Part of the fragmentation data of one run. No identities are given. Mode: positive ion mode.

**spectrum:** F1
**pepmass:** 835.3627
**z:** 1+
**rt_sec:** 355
m/z (Th);Rel. Int.
817.3503;0.069
808.3695;0.120
807.3676;0.218
791.3667;0.037
788.3251;0.039
764.2885;0.033
751.2758;0.044
750.2720;0.128
739.3722;0.019
739.3144;0.029
738.3141;0.030
732.2635;0.048
723.2811;0.313
722.2781;1.000
721.2927;0.033
688.9776;0.025
652.2048;0.088
651.2050;0.246
641.2212;0.033
585.8987;0.019
542.1848;0.035
541.2286;0.028
540.2625;0.025
540.2271;0.093
443.2100;0.064
415.2149;0.078
395.1200;0.020
394.1623;0.074
393.1589;0.460
392.1757;0.064
349.1692;0.031
302.1326;0.027
285.1057;0.033
280.0838;0.034
279.0798;0.152
274.0278;0.019

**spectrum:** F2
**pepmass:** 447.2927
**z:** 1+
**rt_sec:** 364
m/z (Th);Rel. Int.
447.2930;1.000
431.0864;0.354
430.0896;0.461
429.0920;0.019
428.2625;0.011
389.2542;0.012
372.3427;0.019
371.2427;0.022
369.9922;0.011
361.0261;0.044
360.0296;0.025
359.0298;0.028
348.4229;0.011
343.0168;0.020
340.8112;0.011
313.1997;0.017
305.3331;0.012
293.8210;0.010
267.7232;0.013
255.1577;0.012
211.0774;0.011
181.9513;0.010
172.0960;0.011
171.8161;0.010
167.0562;0.009
156.1403;0.011
152.0181;0.013
125.1036;0.010

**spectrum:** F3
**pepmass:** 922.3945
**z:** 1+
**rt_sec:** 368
m/z (Th);Rel. Int.
905.3879;0.475
904.3848;1.000
888.3617;0.131
887.3591;0.338
886.3741;0.083
845.3455;0.016
723.2819;0.044
722.2792;0.156
651.2059;0.044
393.1589;0.015

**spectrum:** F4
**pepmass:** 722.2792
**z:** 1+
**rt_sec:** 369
m/z (Th);Rel. Int.
623.2108;0.096
579.2199;0.019
526.1583;0.065
512.1436;0.027
495.2081;0.030
467.1212;0.020
451.2164;0.017
441.0690;0.078
397.0786;0.023
393.1590;0.236
348.0473;0.135
322.0683;0.021
320.0516;0.028
302.1323;0.094
296.1067;0.126
285.1058;0.552
281.0422;0.027
279.0800;0.989
268.1455;0.023
267.0956;0.034
259.0550;0.029
252.1171;0.017
245.1287;0.023
243.1129;0.019
235.0901;0.141
231.0588;1.000
217.1341;0.024
213.0484;0.071
211.0170;0.040
200.1076;0.017
188.1439;0.017
184.0428;0.164
183.1492;0.066
172.1122;0.250
129.9958;0.082
120.0808;0.024

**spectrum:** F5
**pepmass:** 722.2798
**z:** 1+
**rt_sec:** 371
m/z (Th);Rel. Int.
694.2809;0.013
623.2094;0.104
526.1581;0.081
512.1414;0.030
495.2069;0.022
467.1202;0.017
441.0686;0.096
433.1340;0.017
397.0786;0.018
393.1589;0.221
379.1598;0.013
348.0469;0.130
337.1371;0.023
320.0514;0.035
302.1321;0.091
296.1063;0.114
285.1056;0.543
281.0413;0.029
279.0798;1.000
268.1449;0.014
267.0952;0.032
259.0537;0.023
243.1124;0.026
235.0899;0.135
231.0586;0.980
217.1336;0.026
213.0480;0.064
211.0172;0.050
200.1072;0.015
184.0426;0.163
183.1491;0.060
183.0589;0.018
172.1120;0.244
129.9956;0.089
120.0807;0.028
115.0865;0.014

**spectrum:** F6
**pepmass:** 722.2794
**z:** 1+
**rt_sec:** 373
m/z (Th);Rel. Int.
623.2103;0.085
597.2281;0.015
526.1575;0.070
512.1427;0.018
495.2057;0.030
467.1203;0.016
441.0685;0.072
397.0775;0.026
393.1591;0.233
348.0471;0.111
337.1372;0.025
320.0522;0.030
302.1324;0.093
296.1064;0.121
285.1058;0.510
281.0414;0.022
279.0800;1.000
269.0743;0.014
268.1443;0.016
267.0951;0.022
259.0535;0.016
243.1126;0.024
235.0901;0.146
231.0587;0.957
217.1333;0.022
213.0480;0.068
211.0172;0.035
201.0690;0.015
200.1069;0.013
184.0427;0.173
183.1492;0.055
183.0585;0.014
172.1122;0.248
129.9958;0.064
120.0806;0.030
115.0866;0.015

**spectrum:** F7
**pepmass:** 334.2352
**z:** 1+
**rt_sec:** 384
m/z (Th);Rel. Int.
334.2358;0.362
332.2184;0.080
317.2128;0.130
316.2244;0.275
315.2723;0.847
315.2133;0.177
315.1957;0.121
314.2095;0.135
311.9807;0.071
298.2646;0.224
297.2619;1.000
297.1855;0.074
288.2536;0.302
282.1447;0.073
279.2514;0.175
260.0308;0.073
207.8143;0.068
187.1534;0.072
185.0193;0.123
156.8983;0.074
147.1736;0.114
139.9614;0.068
117.9539;0.074
113.0092;0.064
112.1521;0.067
84.9553;0.077
84.9056;0.076
84.9023;0.070

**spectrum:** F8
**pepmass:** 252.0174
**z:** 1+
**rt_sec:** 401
m/z (Th);Rel. Int.
247.0124;0.054
242.9274;0.018
240.9479;0.030
235.2060;0.028
235.1697;0.059
234.1935;0.061
234.1129;0.012
233.1900;0.148
233.1546;0.034
233.1182;0.034
230.9975;0.075
230.9810;0.077
230.0204;0.017
230.0007;0.115
229.0176;0.171
229.0015;1.000
228.0215;0.423
227.0222;0.055
217.1593;0.022
216.1841;0.012
215.1795;0.063
210.9917;0.024
206.1008;0.015
205.1955;0.020
205.0972;0.086
199.1491;0.011
196.0152;0.011
195.1381;0.021
173.1323;0.012
163.1124;0.017
159.1171;0.019
153.1280;0.024
137.0965;0.012
135.1168;0.051
133.1014;0.018
128.0543;0.011

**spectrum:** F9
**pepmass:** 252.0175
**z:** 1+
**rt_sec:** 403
m/z (Th);Rel. Int.
248.9917;0.011
247.0118;0.068
240.9475;0.025
235.1688;0.029
234.1936;0.036
233.1900;0.106
233.1540;0.024
233.1178;0.017
230.9974;0.077
230.9807;0.061
230.0193;0.020
230.0008;0.138
229.0177;0.260
229.0014;1.000
228.0215;0.428
227.0401;0.014
227.0222;0.098
217.1953;0.013
217.1595;0.014
216.1835;0.016
215.1794;0.054
211.0090;0.012
210.9913;0.030
210.0120;0.013
205.1953;0.019
205.0968;0.051
195.1387;0.011
159.1165;0.011
153.0911;0.013
149.1323;0.017
147.1165;0.011
145.1016;0.011
135.1169;0.025

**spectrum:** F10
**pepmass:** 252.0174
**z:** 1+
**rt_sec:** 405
m/z (Th);Rel. Int.
247.0118;0.061
242.9443;0.023
240.9473;0.030
235.2056;0.067
235.1693;0.133
234.1941;0.057
233.2265;0.033
233.1899;0.122
233.1540;0.047
233.1174;0.037
230.9977;0.063
230.9813;0.049
230.0007;0.141
229.0177;0.249
229.0014;1.000
228.0418;0.033
228.0215;0.401
227.0222;0.078
219.1016;0.022
217.1956;0.044
217.1591;0.035
216.1830;0.018
215.1801;0.046
215.1303;0.015
210.9909;0.034
210.0122;0.017
208.0968;0.026
206.1007;0.027
205.1957;0.024
205.0971;0.077
199.1483;0.026
192.9789;0.015
183.1737;0.015
149.1324;0.025
137.0960;0.015
135.1169;0.031

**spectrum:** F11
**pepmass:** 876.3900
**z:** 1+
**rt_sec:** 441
m/z (Th);Rel. Int.
860.3821;0.014
859.3823;0.053
858.3788;0.096
849.3958;0.010
848.3948;0.027
723.2960;0.133
722.2979;0.522
721.2949;1.000
652.2224;0.020
651.2247;0.145
650.2217;0.521
622.2268;0.015
393.1788;0.014
392.1752;0.100
278.0960;0.010

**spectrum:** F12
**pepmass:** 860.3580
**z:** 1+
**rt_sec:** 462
m/z (Th);Rel. Int.
844.3502;0.016
843.3528;0.034
842.3477;0.025
835.3677;0.038
834.3690;0.190
833.3678;0.475
832.3638;0.499
736.3148;0.034
735.3109;0.045
651.2261;0.022
650.2216;0.031
624.2153;0.017
623.2096;0.020
604.2159;0.012
503.1529;0.012
494.2227;0.023
477.1741;0.011
470.1963;0.015
469.1910;0.022
443.2058;0.039
442.2007;0.242
441.1959;0.443
439.2347;0.015
424.1902;0.013
423.1856;0.024
394.1730;0.040
393.1788;0.266
392.1753;1.000
341.1382;0.012
340.1329;0.037
322.1222;0.016
295.1225;0.035
280.0822;0.015
279.1000;0.029
279.0800;0.107
278.0961;0.181

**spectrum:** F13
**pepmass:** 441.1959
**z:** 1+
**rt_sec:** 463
m/z (Th);Rel. Int.
441.1956;0.068
423.1850;0.069
407.2071;0.010
340.1326;1.000
322.1221;0.308
285.1059;0.028
267.0951;0.030
266.0595;0.056
253.1006;0.018
211.1442;0.064
184.0427;0.054
168.0479;0.279
155.0817;0.044

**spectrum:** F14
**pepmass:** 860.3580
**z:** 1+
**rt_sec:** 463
m/z (Th);Rel. Int.
844.3489;0.017
843.3509;0.038
842.3477;0.031
835.3678;0.039
834.3688;0.186
833.3680;0.468
832.3640;0.466
736.3154;0.030
735.3112;0.041
651.2264;0.021
650.2220;0.031
624.2159;0.019
623.2091;0.020
504.1315;0.010
503.1538;0.011
494.2226;0.024
470.1950;0.014
469.1909;0.020
459.1164;0.010
443.2063;0.038
442.2008;0.257
441.1960;0.405
439.2346;0.019
424.1906;0.014
423.1858;0.025
394.1693;0.031
393.1787;0.249
392.1753;1.000
341.1386;0.015
340.1328;0.034
322.1221;0.017
295.1226;0.033
280.0820;0.012
279.0998;0.026
279.0800;0.104
278.0961;0.169

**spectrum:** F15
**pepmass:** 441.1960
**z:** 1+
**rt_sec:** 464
m/z (Th);Rel. Int.
441.1953;0.076
423.1849;0.067
340.1326;1.000
322.1221;0.306
285.1061;0.028
267.0953;0.029
266.0595;0.067
253.1007;0.020
211.1442;0.064
184.0427;0.053
168.0478;0.295
157.0972;0.011
155.0816;0.038

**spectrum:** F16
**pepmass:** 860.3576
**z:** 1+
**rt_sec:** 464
m/z (Th);Rel. Int.
844.3488;0.025
843.3494;0.051
842.3468;0.026
835.3654;0.063
834.3658;0.279
833.3664;0.636
832.3637;0.444
737.3159;0.015
736.3151;0.044
735.3105;0.040
651.2297;0.028
650.2218;0.028
624.2174;0.016
623.2072;0.018
504.1334;0.015
494.2231;0.021
470.1955;0.017
469.1902;0.029
443.2069;0.047
442.2006;0.338
441.1958;0.537
440.2406;0.014
439.2341;0.023
423.1852;0.032
394.1658;0.054
393.1789;0.274
393.1591;0.201
392.1753;1.000
341.1384;0.020
340.1327;0.048
322.1219;0.023
295.1225;0.041
280.0830;0.031
279.1002;0.029
279.0800;0.176
278.0960;0.179

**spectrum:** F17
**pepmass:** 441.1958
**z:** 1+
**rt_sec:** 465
m/z (Th);Rel. Int.
441.1962;0.070
423.1843;0.058
418.1131;0.015
376.2218;0.014
343.0720;0.015
340.1324;1.000
337.0380;0.015
325.6948;0.014
322.1216;0.296
314.6976;0.013
304.6920;0.013
301.8854;0.024
285.1057;0.039
267.0945;0.038
266.0591;0.078
223.2416;0.016
211.1442;0.064
205.1853;0.015
184.0423;0.038
168.0477;0.267
161.0668;0.014
155.0812;0.041
153.8742;0.013
131.0255;0.014
129.9997;0.014
125.8742;0.017
107.1020;0.014

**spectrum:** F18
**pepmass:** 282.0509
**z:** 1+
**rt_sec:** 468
m/z (Th);Rel. Int.
282.0507;1.000
279.1978;0.020
269.9808;0.023
267.9991;0.324
267.0002;0.059
266.0194;0.121
249.9891;0.020
239.0082;0.024
238.2682;0.023
211.9575;0.020
205.1742;0.033
201.8202;0.021
192.8354;0.022
185.0195;0.034
184.8151;0.022
150.8067;0.021
137.1139;0.020
134.0097;0.033
133.9009;0.023
129.1234;0.024
105.8946;0.025
100.0773;0.022
92.0607;0.036
92.0569;0.021
91.0572;0.153
90.8645;0.020
82.9318;0.021
75.0151;0.043
71.0742;0.020

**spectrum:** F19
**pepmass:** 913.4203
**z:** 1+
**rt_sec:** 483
m/z (Th);Rel. Int.
895.4116;0.062
887.4350;0.147
886.4332;0.419
885.4269;0.779
884.4112;0.122
883.4120;0.052
880.3807;0.088
879.3802;0.184
878.3771;0.272
851.3875;0.069
850.3819;0.050
818.3641;0.074
817.3608;0.164
788.3747;0.074
749.2979;0.043
741.3153;0.129
740.3173;0.287
739.3139;0.558
738.2969;0.060
670.2419;0.043
669.2438;0.137
668.2405;0.332
477.2443;0.081
476.2411;0.254
441.1959;0.046
412.1880;0.039
411.1973;0.259
410.1938;1.000
408.1787;0.080
407.1753;0.082
313.1410;0.060
302.1324;0.049
297.1183;0.050
296.1146;0.303
285.1060;0.069
279.0800;0.077

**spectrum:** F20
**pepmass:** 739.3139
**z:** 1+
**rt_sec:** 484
m/z (Th);Rel. Int.
640.2463;0.056
543.1918;0.030
526.1646;0.012
512.2426;0.027
484.1555;0.017
458.1037;0.064
410.1937;0.183
365.0818;0.053
348.0476;0.016
339.1014;0.012
337.0865;0.029
322.1414;0.013
313.1410;0.141
302.1323;0.056
298.0749;0.018
296.1145;1.000
295.0917;0.014
294.1002;0.011
293.0951;0.015
285.1059;0.310
279.0800;0.218
268.1451;0.015
267.0959;0.015
259.0539;0.018
243.1125;0.018
232.0629;0.011
231.0588;0.542
228.0518;0.043
213.0479;0.043
184.0429;0.083
183.1492;0.033
183.0585;0.019
172.1122;0.131
129.9957;0.045
120.0809;0.015
115.0866;0.011

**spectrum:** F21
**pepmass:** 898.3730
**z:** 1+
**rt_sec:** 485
m/z (Th);Rel. Int.
881.3656;0.014
880.3633;0.015
873.3822;0.059
872.3817;0.267
871.3824;0.771
870.3794;1.000
802.3243;0.022
801.3195;0.026
800.3090;0.026
799.3060;0.045
775.3286;0.018
774.3295;0.057
773.3265;0.096
736.3142;0.017
735.3111;0.029
688.2375;0.014
672.3055;0.027
671.3024;0.052
644.3091;0.021
643.3065;0.048
574.2490;0.010
571.2582;0.016
570.2579;0.058
569.2545;0.112
546.2537;0.010
543.2615;0.017
542.2629;0.088
541.2598;0.214
473.1971;0.022
472.2019;0.010
455.1748;0.013
444.2070;0.020
428.1836;0.035
427.1803;0.141
360.1017;0.049
359.1175;0.019

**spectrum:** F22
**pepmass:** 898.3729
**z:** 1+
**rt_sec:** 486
m/z (Th);Rel. Int.
881.3676;0.011
880.3633;0.016
873.3824;0.046
872.3821;0.204
871.3826;0.592
870.3798;1.000
802.3254;0.015
801.3208;0.023
800.3090;0.020
799.3063;0.043
775.3281;0.015
774.3301;0.048
773.3270;0.097
736.3145;0.013
735.3109;0.028
688.2382;0.012
672.3062;0.021
671.3023;0.055
644.3098;0.015
643.3068;0.049
574.2485;0.012
571.2573;0.011
570.2581;0.046
569.2549;0.108
543.2634;0.011
542.2633;0.068
541.2600;0.204
473.1975;0.020
455.1752;0.012
444.2070;0.018
428.1841;0.026
427.1804;0.122
360.1018;0.044
359.1176;0.016

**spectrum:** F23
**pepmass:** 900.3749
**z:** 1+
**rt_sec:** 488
m/z (Th);Rel. Int.
900.3773;0.206
881.3664;0.013
880.3633;0.020
873.3822;0.056
872.3823;0.227
871.3828;0.641
870.3801;1.000
802.3253;0.019
801.3213;0.032
800.3100;0.022
799.3066;0.043
775.3290;0.015
774.3304;0.048
773.3273;0.084
736.3142;0.015
735.3116;0.026
672.3060;0.020
671.3027;0.044
644.3101;0.013
643.3071;0.036
571.2581;0.014
570.2582;0.060
569.2551;0.139
543.2630;0.013
542.2632;0.071
541.2602;0.205
473.1977;0.022
455.1755;0.011
444.2070;0.015
428.1839;0.026
427.1805;0.110
360.1019;0.038
359.1179;0.014

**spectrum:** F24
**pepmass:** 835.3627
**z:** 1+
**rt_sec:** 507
m/z (Th);Rel. Int.
807.3680;0.037
710.3142;0.038
694.2805;0.051
651.2035;0.073
625.2268;0.089
623.2073;0.102
597.2316;0.046
570.5773;0.025
563.3162;0.037
526.1589;0.061
512.1422;0.156
495.2058;0.059
441.0689;0.096
415.2166;0.259
393.1591;0.412
348.0481;0.049
337.1365;0.037
312.1174;0.036
302.1324;0.765
296.1428;0.060
296.1069;0.174
285.1059;1.000
281.0403;0.040
280.1663;0.025
279.0800;0.926
267.0962;0.045
243.1130;0.026
235.0901;0.189
231.0590;0.388
211.0172;0.038
200.1071;0.042
188.1433;0.045
184.0430;0.101
183.1494;0.070
172.1122;0.366
127.1183;0.026

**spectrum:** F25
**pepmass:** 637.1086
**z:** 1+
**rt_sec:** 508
m/z (Th);Rel. Int.
623.0916;0.011
622.0959;0.097
621.0961;0.499
620.0983;0.625
619.0980;1.000
564.0746;0.019
563.0747;0.031
476.0038;0.022
475.0032;0.059

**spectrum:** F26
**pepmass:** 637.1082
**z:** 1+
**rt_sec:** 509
m/z (Th);Rel. Int.
622.0964;0.032
621.0961;0.382
620.0983;0.587
619.0981;1.000
564.0750;0.023
563.0736;0.037
476.0043;0.012
475.0041;0.050

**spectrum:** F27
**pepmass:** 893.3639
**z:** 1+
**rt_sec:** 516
m/z (Th);Rel. Int.
893.3641;1.000
871.9721;0.048
807.2507;0.054
746.3156;0.049
671.4942;0.044
634.4526;0.057
564.2455;0.170
553.2917;0.047
534.5197;0.046
494.1524;0.043
452.0492;0.047
384.4417;0.044
315.7228;0.042
309.9845;0.041
307.2900;0.049
305.7875;0.067
303.1287;0.043
297.0152;0.042
290.7711;0.042
284.0756;0.043
271.8638;0.045
258.9549;0.044
245.2837;0.048
209.0367;0.045
200.0667;0.047
172.0520;0.045
112.9777;0.048
109.0208;0.046

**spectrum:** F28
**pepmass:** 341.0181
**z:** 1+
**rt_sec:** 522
m/z (Th);Rel. Int.
341.0168;0.268
326.9644;0.022
325.9869;0.020
324.9866;1.000
309.9616;0.026
133.1045;0.041
116.0522;0.014
114.0733;0.352
109.0678;0.023
105.0726;0.013

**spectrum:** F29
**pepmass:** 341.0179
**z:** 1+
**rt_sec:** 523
m/z (Th);Rel. Int.
341.0169;0.233
326.9656;0.020
324.9865;1.000
310.9702;0.014
309.9618;0.032
133.1043;0.047
116.0519;0.011
114.0733;0.342
109.0678;0.017
105.0723;0.014

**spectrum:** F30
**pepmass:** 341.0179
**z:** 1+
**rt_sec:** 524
m/z (Th);Rel. Int.
341.0164;0.216
326.9643;0.029
324.9864;1.000
309.9619;0.024
161.9027;0.010
152.0176;0.010
133.1031;0.032
115.0758;0.013
114.0762;0.046
114.0722;0.345
109.0668;0.023

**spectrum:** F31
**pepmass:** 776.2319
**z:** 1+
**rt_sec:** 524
m/z (Th);Rel. Int.
773.8606;0.301
743.1930;0.246
742.1953;0.807
741.1922;0.086
699.2223;0.052
520.1396;0.118
519.1371;0.099
504.1085;0.929
503.1077;0.856
486.4503;0.053
446.1218;0.294
445.1189;0.316
430.0888;0.702
429.0893;0.620
415.0365;0.095
378.6809;0.052
372.1012;0.291
371.1016;0.456
360.0283;0.243
359.0286;0.440
356.0712;0.323
355.0701;0.632
324.9868;0.120
300.0623;0.347
299.0618;1.000
295.9630;0.054
294.8796;0.055
285.0099;0.137
283.0311;0.139
281.0505;0.193
269.9776;0.056
268.9785;0.146
266.9990;0.134
263.8436;0.052
235.1236;0.057
202.2546;0.055

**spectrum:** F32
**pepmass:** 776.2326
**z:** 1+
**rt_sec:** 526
m/z (Th);Rel. Int.
742.1962;0.068
741.1949;0.234
591.9412;0.014
520.1412;0.022
519.1387;0.169
504.1092;0.097
503.1078;1.000
446.1207;0.039
445.1204;0.415
430.0875;0.069
429.0889;0.749
415.0372;0.118
389.1124;0.026
386.2384;0.015
373.9087;0.022
373.0814;0.024
372.1017;0.023
371.1011;0.530
360.0284;0.022
359.0285;0.448
356.0689;0.045
355.0699;0.604
344.9763;0.055
342.9972;0.040
341.0179;0.112
324.9864;0.082
300.0632;0.028
299.0617;0.922
297.0826;0.083
285.0098;0.139
283.0308;0.102
282.0478;0.014
281.0506;0.206
268.9785;0.170
266.9991;0.161
201.9188;0.022

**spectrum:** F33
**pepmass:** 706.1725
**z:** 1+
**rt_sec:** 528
m/z (Th);Rel. Int.
671.1352;0.023
653.1246;1.000
637.0932;0.165
579.1052;0.030
505.0870;0.137
489.0559;0.078
449.0779;0.015
445.1199;0.035
431.0681;0.040
429.0885;0.021
415.0372;0.077
400.9826;0.015
371.1010;0.058
359.0290;0.033
357.0492;0.025
355.0701;0.038
344.9760;0.014
301.0408;0.013
299.0609;0.015
285.0103;0.028
268.9784;0.038
223.0636;0.017

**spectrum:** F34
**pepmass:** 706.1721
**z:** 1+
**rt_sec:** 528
m/z (Th);Rel. Int.
671.1365;0.014
653.1245;1.000
637.0933;0.173
579.1050;0.023
505.0871;0.140
489.0557;0.075
445.1194;0.031
431.0684;0.031
429.0895;0.020
415.0372;0.075
400.9843;0.011
371.1008;0.046
359.0280;0.035
357.0490;0.031
355.0697;0.038
344.9762;0.011
301.0411;0.014
299.0617;0.017
285.0103;0.030
268.9785;0.023
223.0637;0.011

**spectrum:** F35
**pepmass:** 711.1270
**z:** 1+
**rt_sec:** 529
m/z (Th);Rel. Int.
696.1115;0.022
695.1150;0.625
694.1171;1.000
693.1169;0.958
608.9885;0.024
549.0224;0.017
460.9523;0.019
416.0354;0.011
415.0360;0.015
344.9759;0.013

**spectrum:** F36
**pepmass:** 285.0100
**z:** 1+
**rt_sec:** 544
m/z (Th);Rel. Int.
285.0099;1.000
271.0378;0.026
268.9787;0.737
266.9992;0.086
193.8302;0.023
185.0184;0.034
177.1065;0.025
175.1352;0.022
148.9082;0.022
101.0533;0.024
98.0642;0.023
90.0968;0.023
61.9515;0.022
52.9044;0.022

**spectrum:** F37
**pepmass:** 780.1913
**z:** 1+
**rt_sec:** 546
m/z (Th);Rel. Int.
745.1505;0.012
727.1430;1.000
711.1120;0.175
653.1225;0.012
579.1055;0.123
563.0743;0.065
549.0217;0.013
505.0866;0.098
489.0556;0.247
475.0022;0.020
445.1207;0.023
431.0673;0.015
429.0882;0.014
418.9954;0.029
415.0364;0.055
400.9854;0.025
371.1016;0.054
359.0288;0.052
357.0493;0.056
355.0698;0.059
344.9760;0.028
324.9868;0.014
299.0620;0.040
285.0087;0.023
268.9789;0.027

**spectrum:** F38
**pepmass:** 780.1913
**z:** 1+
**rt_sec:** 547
m/z (Th);Rel. Int.
737.2057;0.022
728.1431;0.119
727.1431;1.000
711.1132;0.182
611.0727;0.021
579.1056;0.137
563.0726;0.092
551.4833;0.020
511.3109;0.022
505.0878;0.090
504.2996;0.023
496.4315;0.021
489.0552;0.207
454.3958;0.022
431.0674;0.026
418.9937;0.037
415.0358;0.057
400.9839;0.037
384.9435;0.031
371.0997;0.059
359.0273;0.063
357.0481;0.064
355.0692;0.053
347.3471;0.021
344.9753;0.033
341.0164;0.038
299.0614;0.046
285.0098;0.026
281.0143;0.021
268.9784;0.042
251.1142;0.023
250.9601;0.024

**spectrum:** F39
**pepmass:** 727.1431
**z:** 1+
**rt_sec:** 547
m/z (Th);Rel. Int.
687.5311;0.049
643.7040;0.049
552.9774;0.068
534.9689;0.302
478.9614;0.151
460.9514;0.120
425.7920;0.049
418.9947;0.758
400.9856;0.151
377.0943;0.050
359.0288;0.095
356.0695;0.076
349.7417;0.052
344.9770;0.260
303.0213;0.094
299.0617;0.714
285.0091;0.175
283.0305;0.087
281.0504;0.115
268.9791;0.139
254.9735;0.048
250.9560;0.067
247.1396;0.054
239.0950;0.540
227.0224;0.075
225.0430;0.416
222.9662;0.047
221.0848;0.094
201.1594;0.070
167.0555;0.927
152.8414;0.050
149.0450;0.475
114.0731;0.050
91.0571;1.000
83.8722;0.052
73.0467;0.068

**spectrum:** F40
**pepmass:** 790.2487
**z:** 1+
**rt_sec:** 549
m/z (Th);Rel. Int.
774.8519;0.030
773.8503;0.039
772.8544;0.031
771.1312;0.029
771.0760;0.017
770.1296;0.029
757.0588;0.016
755.2112;0.288
752.4553;0.017
741.1950;0.250
703.1829;0.016
699.0354;0.033
661.6273;0.015
601.7043;0.014
519.1389;0.093
503.1078;1.000
445.1201;0.204
432.3571;0.017
429.0888;0.624
415.0359;0.111
371.1013;0.196
359.0284;0.259
355.0702;0.349
344.9762;0.015
342.9970;0.017
341.0165;0.063
324.9861;0.060
299.0619;0.744
289.2493;0.014
285.0106;0.064
283.0303;0.053
281.0505;0.141
268.9786;0.095
266.9991;0.088
238.2675;0.015
237.0788;0.029

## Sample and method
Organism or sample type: Cyanobacteria
Mass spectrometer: LTQ Orbitrap Elite
Preparation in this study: LTQ Orbitrap Elite, high-resolution Orbitrap readout; targeted and DDA MS2 and MS3 with HCD and CID fragmentation.
Study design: High-resolution MS2 and MS3 fragmentation experiments on the cyanobacterial natural product toronamide, acquired in targeted and data-dependent modes with HCD and CID. The runs compare acquisition methods rather than biological conditions.
Sample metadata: method: DDA MS3; run type: standard; material: toronamide
Project: Toronamide high-resolution MS2 and MS3
